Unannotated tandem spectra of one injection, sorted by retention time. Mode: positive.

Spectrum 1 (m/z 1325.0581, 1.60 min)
295.129 999; 296.132 158; 589.250 103; 166.086 68; 590.253 34; 297.135 22

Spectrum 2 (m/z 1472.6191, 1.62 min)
295.129 999; 589.250 180; 296.133 161; 166.086 64; 590.253 47; 297.135 25; 120.081 15

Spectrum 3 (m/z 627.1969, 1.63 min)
351.086 999; 333.075 780; 624.033 698; 352.089 239; 222.044 207; 204.033 160; 295.127 156; 627.199 148; 369.098 147; 166.085 143; 498.158 123; 334.073 102; 462.119 100; 625.036 88; 240.054 75; 305.085 70; 315.065 59; 120.080 58; 167.091 50; 542.001 49; 560.017 48; 623.032 42; 296.131 41; 353.088 36; 335.068 32; 499.151 30; 278.104 28; 287.067 28

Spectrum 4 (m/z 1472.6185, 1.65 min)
295.129 999; 296.132 181; 589.250 143; 166.087 60; 590.253 49; 297.134 23; 120.081 17; 591.255 14; 278.106 10

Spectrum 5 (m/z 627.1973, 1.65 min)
351.086 999; 624.034 638; 333.076 481; 352.086 149; 625.037 125; 627.194 104; 240.054 101; 166.086 99; 204.032 98; 498.156 92; 369.102 89; 222.045 89; 295.128 85; 462.115 78; 623.034 73; 542.013 64; 334.079 63; 120.079 60; 305.076 47; 315.066 45; 289.088 41; 353.091 34; 499.156 33; 560.023 33; 316.048 30; 288.057 27; 287.071 26; 541.014 25

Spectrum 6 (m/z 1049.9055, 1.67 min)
295.129 999; 627.198 639; 166.086 237; 628.199 208; 296.132 119; 317.111 99; 629.199 68; 339.094 34; 498.157 33; 351.089 30; 613.210 29; 462.123 25; 120.082 23; 343.665 23; 318.114 19; 278.107 16; 629.149 15; 277.118 14; 333.078 14; 297.135 13

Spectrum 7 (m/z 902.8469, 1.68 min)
295.129 999; 317.110 921; 627.199 598; 166.086 367; 628.199 201; 296.132 183; 351.085 118; 613.210 91; 318.112 82; 278.102 76; 188.068 73; 498.158 69; 333.077 56; 462.118 55; 167.089 51; 339.090 45; 297.132 44; 611.218 41; 631.201 36; 152.032 29; 629.209 29; 299.100 26; 499.156 24; 369.095 20; 633.219 20; 120.080 18; 149.060 17; 609.192 15

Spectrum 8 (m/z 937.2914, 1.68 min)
643.169 999; 295.129 877; 349.049 691; 296.132 299; 166.086 251; 304.050 215; 644.178 206; 514.123 183; 641.169 139; 645.171 134; 350.052 128; 642.173 101; 167.089 97; 120.079 97; 347.054 87; 515.126 82; 351.047 71; 348.054 62; 665.148 62; 697.093 61; 367.050 58; 306.060 55; 331.041 55; 351.083 55; 598.181 52

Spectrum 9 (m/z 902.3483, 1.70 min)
295.129 999; 317.111 807; 627.196 444; 166.086 260; 296.132 177; 628.201 149; 498.159 146; 318.114 99; 120.081 94; 351.088 82; 613.212 63; 339.090 59; 188.067 52; 333.076 47; 232.099 31; 462.128 28; 499.162 28; 352.094 24; 297.138 22; 463.124 22; 355.059 20; 369.099 20; 629.211 19; 167.091 18; 299.102 18; 278.095 17; 611.220 17; 612.220 15

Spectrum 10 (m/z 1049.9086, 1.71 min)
295.130 999; 627.201 438; 166.086 238; 296.133 208; 317.110 193; 628.201 161; 120.082 65; 339.086 61; 629.204 59; 498.161 53; 333.084 38; 613.209 36; 167.086 33; 633.215 32; 278.107 25; 665.139 24; 318.110 24; 609.187 22; 458.193 21

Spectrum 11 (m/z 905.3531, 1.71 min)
317.111 999; 295.129 752; 627.198 321; 166.087 218; 318.115 217; 296.132 157; 628.198 123; 613.209 69; 188.068 64; 611.224 57; 339.096 53; 498.157 53; 629.205 48; 333.078 46; 120.081 38; 351.085 37; 614.210 35; 462.120 33; 278.106 28; 319.120 28; 299.104 24; 152.035 24; 643.174 21; 352.089 19; 167.087 19; 259.118 17; 277.117 16; 279.102 16

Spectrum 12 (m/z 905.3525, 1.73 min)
317.111 999; 295.129 523; 627.201 247; 166.087 242; 318.115 164; 296.132 149; 628.200 119; 351.085 78; 613.214 73; 188.067 50; 339.091 43; 498.160 41; 611.224 36; 167.088 32; 120.079 29; 614.213 28; 333.075 28; 633.217 26; 629.223 25; 462.113 22; 349.051 20; 612.228 20; 319.113 18; 643.167 18; 152.029 17; 278.101 16; 297.133 16; 168.087 15

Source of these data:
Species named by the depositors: Homo sapiens
MS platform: maXis
Sample: extract: ethanol; method: C18 RP-UHPLC, positive polarity, Bruker maXis Impact; material: winter.onions
Data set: CIAO C18-LC-MS/MS Positive Polarity
